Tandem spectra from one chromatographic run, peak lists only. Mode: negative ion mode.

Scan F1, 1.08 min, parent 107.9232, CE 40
strong (>30%): 99.9258
medium (5-30%): 100.9254

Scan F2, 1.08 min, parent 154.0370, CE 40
strong (>30%): 85.0043 127.0262
medium (5-30%): 66.0100 154.0374

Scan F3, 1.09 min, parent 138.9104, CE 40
strong (>30%): 109.0252 115.9205 138.9103

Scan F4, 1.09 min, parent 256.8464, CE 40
strong (>30%): 116.9286
medium (5-30%): 99.9258
weak (<5%): 83.0501 120.0918 175.9677 226.2080

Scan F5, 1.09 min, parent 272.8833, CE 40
strong (>30%): 116.9286 272.8835
weak (<5%): 236.8619

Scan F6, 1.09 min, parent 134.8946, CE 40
strong (>30%): 134.8948
medium (5-30%): 99.9258
weak (<5%): 61.0073 93.0346 107.0506

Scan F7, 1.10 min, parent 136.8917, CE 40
strong (>30%): 136.8918
medium (5-30%): 65.0014 93.0348 99.9260 110.9459
weak (<5%): 117.0163 130.0908

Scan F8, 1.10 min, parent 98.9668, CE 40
strong (>30%): 57.0344

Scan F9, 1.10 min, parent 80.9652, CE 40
strong (>30%): 80.9652
medium (5-30%): 78.9591

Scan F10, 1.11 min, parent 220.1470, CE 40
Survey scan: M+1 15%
strong (>30%): 220.1478
medium (5-30%): 148.0531 205.1236
weak (<5%): 55.0362 55.0391 177.1283 202.8520

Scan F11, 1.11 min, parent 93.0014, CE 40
strong (>30%): 65.0396 73.0114 74.9907 76.9877
medium (5-30%): 93.0014

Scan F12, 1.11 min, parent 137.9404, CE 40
strong (>30%): 108.0218
medium (5-30%): 111.9377 137.9404
weak (<5%): 132.1287

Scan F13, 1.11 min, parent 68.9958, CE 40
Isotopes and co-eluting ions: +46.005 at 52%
strong (>30%): 68.9957
medium (5-30%): 64.1200

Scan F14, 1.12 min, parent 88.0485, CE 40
strong (>30%): 56.6721 56.8185 61.4061 63.6295 88.0486

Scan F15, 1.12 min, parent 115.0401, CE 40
strong (>30%): 97.9312
medium (5-30%): 62.1659 66.6583 97.8061 112.3180

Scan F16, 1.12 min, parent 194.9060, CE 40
strong (>30%): 177.8954 181.0019
medium (5-30%): 116.9285 117.9288 135.0088 160.8925 178.9032
weak (<5%): 125.0246 153.0198

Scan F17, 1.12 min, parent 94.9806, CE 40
strong (>30%): 77.9696

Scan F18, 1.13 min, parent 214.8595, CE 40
strong (>30%): 114.9341 116.9286 197.8568 214.8596

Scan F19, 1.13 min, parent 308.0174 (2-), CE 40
strong (>30%): 78.9190 79.9574 80.9653 228.3313 465.1344 501.1083
medium (5-30%): 54.2231 65.3128 96.9600 291.6425 303.8819 304.2392 315.9871 385.2118 388.7013 581.0703

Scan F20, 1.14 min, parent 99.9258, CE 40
strong (>30%): 99.9258
weak (<5%): 54.5010 61.4608 66.3644 67.6563

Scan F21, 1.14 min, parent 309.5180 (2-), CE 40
strong (>30%): 78.9187 79.9574 80.9169 96.9601 503.1067
medium (5-30%): 51.0717 54.5145 62.2410 173.2015 213.9987 424.0109 446.0085 467.1319 501.4063

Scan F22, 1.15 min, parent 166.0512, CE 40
strong (>30%): 79.9574 166.0543
weak (<5%): 80.9651

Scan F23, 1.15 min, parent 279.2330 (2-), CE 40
strong (>30%): 279.2329
medium (5-30%): 96.9602
weak (<5%): 57.2779 60.7357 71.0138 89.5513 89.7781 116.9286 124.0967 136.5228 155.4072 176.2883 181.1237 195.1388 514.6043

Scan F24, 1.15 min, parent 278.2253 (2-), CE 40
strong (>30%): 278.2253
medium (5-30%): 96.9602
weak (<5%): 51.4539 71.0137 79.9577 90.2419 100.7032 110.4597 116.9283 121.8924 140.8780 201.0345 221.1543 260.6739 337.7632 420.1873

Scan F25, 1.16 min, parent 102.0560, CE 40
strong (>30%): 73.0295 102.0562
medium (5-30%): 58.9819

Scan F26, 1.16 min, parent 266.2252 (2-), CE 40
strong (>30%): 266.2255
medium (5-30%): 96.9602
weak (<5%): 51.6006 51.6034 71.0137 87.9051 88.1802 100.8520 106.8455 115.1778 124.1453 135.8684 148.8383 226.8028 236.1024 304.2421 304.2767 420.4760

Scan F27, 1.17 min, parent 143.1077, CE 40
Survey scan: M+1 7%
strong (>30%): 99.9259
medium (5-30%): 50.4714 69.3362 85.8948

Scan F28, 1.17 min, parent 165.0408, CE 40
strong (>30%): 149.0096
medium (5-30%): 74.9907 91.0221 121.0296 165.0414
weak (<5%): 93.0015

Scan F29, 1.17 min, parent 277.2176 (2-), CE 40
strong (>30%): 277.2173
medium (5-30%): 79.9573 96.9601 121.0299 176.8944 258.9208 259.8179
weak (<5%): 54.5595 56.8862 61.7505 82.0909 122.7451 199.6953 244.8298 260.8175 304.2435 335.1705 441.9831

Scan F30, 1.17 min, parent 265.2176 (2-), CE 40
strong (>30%): 96.9601 265.2174

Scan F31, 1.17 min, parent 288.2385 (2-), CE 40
strong (>30%): 288.2387
weak (<5%): 52.2946 54.9260 78.2586 98.3956 166.0542 198.8936 229.0732 236.3237 279.2336 444.8253

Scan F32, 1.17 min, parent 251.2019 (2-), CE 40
strong (>30%): 251.2015
medium (5-30%): 96.9602 194.0944 229.4924 304.2661
weak (<5%): 52.7809 79.9572 91.1425 94.2890 102.0410 120.9606 125.0968 181.1239 314.3264

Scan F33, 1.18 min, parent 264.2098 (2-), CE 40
strong (>30%): 96.9600 178.0513 264.2097
weak (<5%): 66.1852 77.1810 104.4778 127.0768 148.6852 158.8764 179.0585 218.7931 221.1539 228.7429 304.2473

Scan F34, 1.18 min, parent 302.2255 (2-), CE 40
strong (>30%): 302.2231
medium (5-30%): 78.9590 178.1755 275.9413 349.3716 391.5657

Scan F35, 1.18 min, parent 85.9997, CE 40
strong (>30%): 85.9996
medium (5-30%): 52.7630 61.5988 65.6771 70.9718

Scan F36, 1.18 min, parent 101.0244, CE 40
strong (>30%): 52.8149 54.9986 65.3854 85.5097

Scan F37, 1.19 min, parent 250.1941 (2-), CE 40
strong (>30%): 96.9602 250.1928
medium (5-30%): 166.0548 178.0515 179.0591 229.0135 304.2592 403.2918
weak (<5%): 73.1771 79.9574 139.0770 143.5029 205.1244 218.1190 233.0390 234.1148 340.3632 417.8860

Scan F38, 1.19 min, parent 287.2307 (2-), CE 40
strong (>30%): 287.2307
weak (<5%): 69.0590 69.7245 74.2792 96.9602 99.9469 171.1030 181.1243 228.2219 278.2255 279.2340 295.2318 304.2592 410.5722 535.4905 559.3664

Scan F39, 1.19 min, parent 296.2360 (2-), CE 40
strong (>30%): 277.8208 296.2358
medium (5-30%): 116.9286 117.9286 171.1029 260.8184 278.8199 281.2485
weak (<5%): 79.9573 141.6512 155.1077 156.1152 176.8950 177.8947 183.0125 195.9071 261.8179 279.2343

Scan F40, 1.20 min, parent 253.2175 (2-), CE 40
strong (>30%): 253.2177
weak (<5%): 61.4386 63.3038 63.3069 71.0138 96.9602 113.7565 166.0545 173.9133 229.2620 257.2973 261.2554 304.2573

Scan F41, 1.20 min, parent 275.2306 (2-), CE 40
strong (>30%): 275.2301
medium (5-30%): 116.9289
weak (<5%): 57.4382 59.0136 79.9571 83.0506 118.9266 157.7899 219.1667 228.7177 304.2736 469.9743

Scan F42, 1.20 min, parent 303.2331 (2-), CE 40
strong (>30%): 303.2329
medium (5-30%): 59.0137 259.2440
weak (<5%): 53.3344 72.3321 78.9589 79.9573 124.0070 205.1964 230.1557 252.9379 314.1046

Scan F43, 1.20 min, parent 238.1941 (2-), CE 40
strong (>30%): 238.1940
medium (5-30%): 96.9601 116.9283
weak (<5%): 71.0137 74.1505 79.9573 82.2649 115.5308 122.4989 142.9241 169.8888 176.8963 194.1189 194.1385 194.9059 223.0284 245.8229 288.8087

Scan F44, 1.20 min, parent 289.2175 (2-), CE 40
strong (>30%): 59.0136 78.3529 79.9570 102.4665 148.4841 171.1025 279.2337 297.2407

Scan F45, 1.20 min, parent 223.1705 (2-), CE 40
strong (>30%): 223.1708
medium (5-30%): 74.9907 96.9600 116.9287 149.0098 230.1911
weak (<5%): 53.9514 54.5260 70.4021 80.2651 88.4492 105.7650 166.0625 202.1016 314.5512 438.3185

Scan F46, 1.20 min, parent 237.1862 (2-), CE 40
strong (>30%): 193.1350 237.1853
medium (5-30%): 59.0136 59.2804 59.2837 79.9572 96.9601 150.1285
weak (<5%): 93.1797 116.9288 222.1561 304.2469 424.9086

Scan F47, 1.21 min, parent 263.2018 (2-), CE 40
strong (>30%): 263.2016
medium (5-30%): 228.1379 304.2481
weak (<5%): 96.9599 100.4058 110.6448 112.9567 145.5074 167.1071 171.9448 190.7259 382.1261 392.8591 393.7024

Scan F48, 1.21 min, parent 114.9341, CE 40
strong (>30%): 114.9341
medium (5-30%): 97.9313
weak (<5%): 71.0499

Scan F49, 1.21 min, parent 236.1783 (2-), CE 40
strong (>30%): 96.9600 221.1503 236.1781
medium (5-30%): 79.9572 121.2084 220.1469 229.4686 304.2678 349.6866 375.2585
weak (<5%): 95.4486 95.7247

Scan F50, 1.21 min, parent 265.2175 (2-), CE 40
strong (>30%): 96.9602 265.2173
medium (5-30%): 71.0137 127.0762 266.7268
weak (<5%): 66.5558 66.5594 97.9592 181.1232 195.1395 431.3885

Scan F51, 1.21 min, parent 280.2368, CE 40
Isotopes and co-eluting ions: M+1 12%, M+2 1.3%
strong (>30%): 280.2374
weak (<5%): 70.0582 70.0629 96.9597 226.2421

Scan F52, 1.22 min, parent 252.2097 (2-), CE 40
strong (>30%): 252.2095
weak (<5%): 52.1168 56.5541 56.8092 59.0136 59.0166 63.0550 68.0374 70.0587 71.0139 79.9574 96.9600 127.0769 165.0369 230.5728 486.8975

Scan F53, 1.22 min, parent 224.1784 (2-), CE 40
strong (>30%): 224.1786
medium (5-30%): 79.9573 96.9600
weak (<5%): 50.2419 67.6470 71.0139 72.4556 95.0175 95.9523 102.5614 113.0610 216.1120 229.1396 248.3910 304.2555 351.3277 366.2470

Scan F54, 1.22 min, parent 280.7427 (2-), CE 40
strong (>30%): 70.3108 70.3158 280.7431

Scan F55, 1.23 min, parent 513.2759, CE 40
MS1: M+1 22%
strong (>30%): 62.9641 78.9591 80.9747 513.2755
medium (5-30%): 197.0221 349.2515 419.2940 449.3053
weak (<5%): 57.0308 96.9601 167.0120

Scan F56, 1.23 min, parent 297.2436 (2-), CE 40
strong (>30%): 183.0122 297.2435
medium (5-30%): 59.0137 184.0201 251.2388 278.8205
weak (<5%): 62.9639 74.2874 74.3144 79.9575 149.0093 170.0044 171.1032 197.0287 198.0358 253.2556 279.2334

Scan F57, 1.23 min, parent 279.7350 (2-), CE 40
strong (>30%): 69.8070 69.8119 279.7346
medium (5-30%): 261.2233

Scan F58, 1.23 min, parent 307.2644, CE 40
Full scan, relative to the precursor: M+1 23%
strong (>30%): 307.2646
weak (<5%): 79.9575 87.0451 96.9604 178.0994 191.0710 199.1700 206.0945 237.1246 304.2616

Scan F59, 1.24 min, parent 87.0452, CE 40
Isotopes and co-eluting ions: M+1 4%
strong (>30%): 87.0452
weak (<5%): 67.2236 69.1390

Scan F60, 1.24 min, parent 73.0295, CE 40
strong (>30%): 73.0295

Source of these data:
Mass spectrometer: Thermo Q Exactive HF-X Orbitrap
Method: negative ion data-dependent MS/MS
Run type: pooled QC
Sample: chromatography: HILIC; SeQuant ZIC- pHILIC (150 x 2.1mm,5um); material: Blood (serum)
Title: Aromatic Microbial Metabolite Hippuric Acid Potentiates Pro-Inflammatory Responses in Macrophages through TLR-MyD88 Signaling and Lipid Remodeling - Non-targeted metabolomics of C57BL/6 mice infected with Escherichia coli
